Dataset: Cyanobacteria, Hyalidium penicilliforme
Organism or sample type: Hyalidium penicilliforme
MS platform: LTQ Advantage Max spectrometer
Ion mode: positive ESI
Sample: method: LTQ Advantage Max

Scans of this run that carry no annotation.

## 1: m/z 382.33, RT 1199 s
142.9599 (7)
144.0368 (9)
154.1889 (11)
156.0500 (10)
172.0814 (23)
190.8889 (9)
192.2088 (6)
199.8932 (6)
209.0797 (11)
231.8760 (10)
239.1494 (12)
241.1960 (21)
271.9003 (6)
274.7480 (23)
299.8995 (14)
317.3661 (7)
322.2664 (100)
326.8628 (20)
344.2525 (8)
364.2062 (56)
367.0937 (13)
379.8671 (13)

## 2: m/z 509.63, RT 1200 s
218.9777 (7)
256.1323 (13)
304.9079 (8)
327.1660 (10)
332.3568 (12)
353.1501 (8)
368.7785 (19)
393.2238 (18)
411.0369 (27)
411.8907 (18)
425.4810 (17)
435.0555 (8)
438.2789 (7)
463.1838 (49)
465.2920 (16)
471.0536 (17)
478.2090 (8)
481.1671 (18)
491.0620 (100)
492.5702 (18)
494.2500 (28)
500.3716 (10)

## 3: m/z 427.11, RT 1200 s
257.0452 (9)
285.0722 (20)
300.8831 (18)
312.1638 (8)
313.0972 (7)
314.9302 (17)
323.0878 (13)
330.2218 (24)
341.1570 (8)
342.8926 (9)
351.3113 (9)
355.2643 (14)
366.7021 (100)
367.3280 (80)
369.3564 (23)
397.2051 (11)
399.0677 (9)
399.8339 (13)
407.9395 (12)
409.3436 (23)
412.4706 (20)
425.0926 (12)

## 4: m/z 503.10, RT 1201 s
380.9843 (7)
381.9932 (28)
414.0280 (9)
441.3951 (40)
442.0894 (100)
443.0431 (11)

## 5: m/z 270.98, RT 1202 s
95.1255 (10)
109.1409 (30)
122.8910 (9)
135.1691 (75)
145.1254 (16)
149.1462 (41)
159.1201 (34)
161.0924 (33)
162.8859 (40)
169.1442 (35)
171.9861 (10)
173.1890 (88)
186.8782 (36)
200.8670 (94)
201.8657 (15)
203.2138 (27)
210.9925 (17)
213.2006 (61)
227.2727 (51)
234.9762 (11)
253.1396 (100)
256.1555 (18)

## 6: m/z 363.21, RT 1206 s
150.9817 (26)
168.9718 (27)
232.1447 (28)
266.2148 (100)
331.3288 (6)

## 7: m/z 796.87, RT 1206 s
526.7444 (31)
535.4227 (37)
555.2935 (45)
583.3767 (38)
591.1246 (48)
613.5917 (35)
653.8234 (43)
680.2219 (61)
683.7349 (36)
686.2471 (29)
727.8230 (57)
731.5426 (46)
732.3698 (100)
733.0283 (35)
752.5597 (57)
758.5463 (33)
759.8297 (81)
764.4380 (39)
766.2289 (31)
777.2540 (72)
778.1837 (54)
779.9353 (71)

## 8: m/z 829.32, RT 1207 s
362.3081 (9)
393.2218 (39)
458.5267 (27)
459.2059 (100)
690.2023 (8)
731.9426 (8)
783.3844 (4)
784.2399 (4)

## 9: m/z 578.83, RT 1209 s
351.3841 (19)
352.1006 (28)
354.7365 (19)
389.8934 (23)
410.9252 (29)
421.6655 (14)
448.1964 (18)
464.3863 (19)
517.7891 (46)
533.5238 (22)
534.6236 (15)
535.3787 (100)
540.4708 (15)
543.0468 (19)
547.2310 (30)
550.1620 (20)
551.3723 (14)
560.3766 (41)
561.1372 (16)
562.4810 (19)
563.7341 (17)
564.6418 (14)

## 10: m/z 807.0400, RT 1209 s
257.0696 (7)
346.9536 (9)
549.4235 (7)
550.0238 (7)
574.7440 (7)
589.1713 (9)
603.2974 (6)
634.6603 (7)
666.7463 (37)
667.6913 (13)
710.2324 (8)
726.6486 (100)
746.9430 (20)
747.7076 (12)
749.3649 (7)
763.2664 (9)
770.9540 (16)
779.3083 (7)
787.5800 (12)
788.3229 (11)
789.0201 (9)
797.2593 (6)

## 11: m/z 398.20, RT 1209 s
123.1500 (19)
126.9804 (6)
129.0503 (6)
150.8895 (6)
174.0245 (23)
176.2268 (13)
187.0496 (18)
189.0103 (11)
222.9160 (82)
225.0967 (100)
359.9193 (9)
361.2664 (4)
362.0184 (32)

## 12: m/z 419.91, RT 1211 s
197.1720 (33)
247.9372 (5)
293.3530 (9)
298.3195 (4)
319.2465 (4)
322.8745 (5)
326.0146 (11)
376.4114 (12)
384.3405 (4)
389.3961 (7)
390.3610 (33)
391.1957 (100)
392.4172 (31)
398.1327 (5)
402.2142 (7)
403.1219 (9)
404.2554 (77)
405.2621 (52)

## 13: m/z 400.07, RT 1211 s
123.1400 (13)
126.9465 (5)
129.1555 (9)
174.0999 (16)
175.0685 (6)
176.0848 (23)
177.2111 (4)
186.9580 (8)
188.1702 (4)
189.0112 (18)
222.8947 (10)
224.1810 (27)
225.0003 (100)
226.0242 (26)
227.0213 (38)
360.8542 (5)
361.9255 (18)
363.0443 (10)
363.9908 (10)
385.3215 (4)
398.4534 (6)

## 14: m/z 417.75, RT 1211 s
201.2076 (4)
227.0980 (5)
300.7703 (7)
307.1855 (5)
320.2968 (17)
351.2757 (8)
359.2557 (5)
371.2796 (5)
375.2781 (6)
379.4082 (5)
381.9618 (9)
385.3592 (9)
387.8342 (7)
388.6768 (9)
390.3203 (9)
396.8755 (6)
399.4239 (15)
400.2459 (8)
401.1764 (18)
402.1422 (100)
403.2138 (98)
403.8971 (5)

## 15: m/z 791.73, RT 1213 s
324.7534 (12)
422.1674 (10)
435.1804 (17)
473.9513 (12)
497.4564 (18)
537.3223 (15)
563.1705 (27)
596.3978 (14)
648.3325 (25)
706.4254 (13)
713.0482 (35)
715.4776 (10)
727.3776 (10)
731.7130 (11)
741.2328 (10)
745.5216 (20)
747.2512 (20)
754.9670 (49)
755.6458 (100)
756.5332 (11)
773.2317 (37)
774.2311 (16)

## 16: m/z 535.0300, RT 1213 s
414.9435 (9)
433.2343 (4)
434.2355 (4)
435.2989 (27)
447.3546 (12)
462.1798 (9)
463.3989 (9)
474.5603 (16)
475.2203 (29)
489.4467 (23)
506.1665 (32)
507.3082 (100)
517.2495 (43)
520.2123 (5)

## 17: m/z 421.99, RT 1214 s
146.8844 (16)
172.1876 (8)
220.0972 (11)
321.1282 (100)
322.0190 (10)
334.6688 (8)
341.0403 (9)
342.1510 (11)
344.1388 (14)
353.1733 (7)
362.2986 (8)
389.2360 (13)
392.2609 (23)
393.1862 (17)
394.2411 (9)
396.2487 (8)
403.3520 (29)
404.2394 (7)
405.2735 (17)
406.3161 (49)
407.3036 (7)
420.3059 (9)

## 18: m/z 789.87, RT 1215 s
290.0401 (24)
371.7253 (35)
456.8912 (40)
484.1806 (25)
498.4293 (31)
547.7006 (26)
551.9152 (28)
571.0456 (24)
596.5605 (26)
628.5290 (28)
629.4342 (39)
659.4703 (27)
691.3103 (36)
739.8730 (40)
751.2302 (29)
753.2888 (72)
753.9948 (55)
757.4476 (24)
761.9412 (29)
770.7118 (33)
771.3635 (100)
772.2047 (25)

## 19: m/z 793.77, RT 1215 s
235.7514 (19)
404.9143 (22)
413.8824 (22)
433.0203 (16)
448.2541 (24)
491.3877 (43)
497.4593 (46)
582.4517 (98)
599.3784 (26)
621.2981 (16)
638.0706 (17)
660.3204 (16)
673.2345 (21)
733.6595 (88)
746.3533 (43)
749.4167 (64)
756.2717 (19)
761.2531 (35)
763.1863 (16)
774.6393 (29)
775.3617 (100)
776.2382 (81)

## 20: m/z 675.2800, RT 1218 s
418.1335 (5)
557.1604 (100)
588.3131 (21)
615.0833 (43)
616.0792 (20)
643.0665 (80)
646.9122 (8)
656.1440 (6)
657.0525 (6)

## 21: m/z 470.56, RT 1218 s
266.8680 (21)
319.2518 (21)
343.1406 (39)
373.2714 (20)
401.3018 (100)
410.1312 (56)
412.0281 (30)
414.0186 (21)
414.9727 (29)
425.1695 (37)
431.9174 (28)
433.9209 (38)
437.7363 (20)
441.0505 (36)
442.3655 (30)
443.1522 (59)
452.1871 (45)
453.4748 (97)
454.4677 (21)
455.3947 (94)
456.2537 (37)
461.1337 (24)

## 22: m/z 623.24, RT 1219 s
450.9159 (12)
478.6775 (5)
496.9169 (31)
545.2471 (21)
546.1829 (5)
563.1123 (5)
573.2465 (24)
576.8656 (4)
591.1768 (6)
604.3472 (16)
605.0314 (100)

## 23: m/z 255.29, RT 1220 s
95.0943 (22)
109.0301 (19)
121.1040 (8)
123.1112 (5)
135.1273 (8)
149.1005 (66)
205.1779 (100)

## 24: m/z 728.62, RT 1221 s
263.9376 (16)
434.0582 (30)
435.2550 (64)
447.4141 (16)
461.1504 (16)
470.8799 (41)
473.1324 (18)
497.2854 (24)
531.5707 (18)
584.1691 (23)
630.5292 (21)
649.1035 (19)
650.7198 (21)
664.9814 (19)
682.2038 (16)
685.5177 (18)
692.3735 (25)
697.3671 (27)
699.9291 (16)
708.9091 (35)
709.8552 (100)
711.8654 (24)

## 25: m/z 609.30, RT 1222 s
476.2265 (6)
531.2156 (100)
533.3835 (5)
548.5948 (12)
549.2598 (77)
591.1949 (39)

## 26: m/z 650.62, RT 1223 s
297.2910 (7)
446.4842 (12)
481.5401 (13)
489.1939 (6)
529.5208 (6)
543.3783 (6)
553.6572 (10)
556.3951 (10)
561.0067 (29)
575.1705 (9)
576.1987 (100)
577.5292 (6)
591.0781 (10)
605.3091 (13)
609.4087 (7)
614.2261 (7)
618.4968 (6)
619.3624 (6)
621.9108 (8)
632.0595 (22)

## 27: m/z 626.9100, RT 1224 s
338.4035 (8)
352.3179 (10)
389.1943 (8)
490.2253 (11)
493.2572 (8)
500.1883 (15)
539.5167 (20)
540.4918 (13)
548.1550 (10)
552.0017 (16)
552.7242 (13)
554.1487 (16)
567.2876 (29)
580.2402 (15)
581.6286 (8)
583.1130 (16)
590.1895 (64)
591.2213 (35)
594.1481 (22)
597.7084 (11)
608.0458 (100)
609.1013 (44)

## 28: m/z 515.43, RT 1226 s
170.1749 (4)
185.0361 (100)
203.0971 (12)
236.8495 (10)
259.2132 (45)
341.2457 (5)
352.9692 (68)
354.4113 (5)
385.3168 (6)
399.3811 (8)
417.3309 (15)
427.2193 (8)
447.5048 (5)
455.1768 (5)
458.8087 (5)
468.0765 (4)
471.0142 (9)
478.0689 (5)
481.2123 (6)
493.3581 (12)
496.7868 (9)
497.5034 (19)

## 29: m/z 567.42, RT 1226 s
407.2167 (9)
421.2871 (41)
422.2507 (17)
435.4601 (4)
436.3296 (4)
476.2244 (16)
477.4137 (5)
479.3251 (17)
480.3078 (5)
493.5579 (17)
494.2904 (100)
495.3043 (26)
507.1895 (11)
535.1039 (5)
537.5850 (5)
538.2445 (12)
539.3059 (7)

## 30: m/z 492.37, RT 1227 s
143.9005 (14)
190.1910 (18)
196.9377 (15)
209.0280 (26)
257.9117 (16)
264.0974 (22)
337.1472 (18)
392.7453 (17)
420.3036 (14)
421.9149 (21)
430.3907 (12)
437.2002 (11)
446.4429 (18)
447.0850 (18)
447.9228 (47)
455.9653 (27)
457.4023 (16)
464.0517 (39)
464.8686 (19)
474.1277 (45)
475.3247 (48)
477.9712 (100)
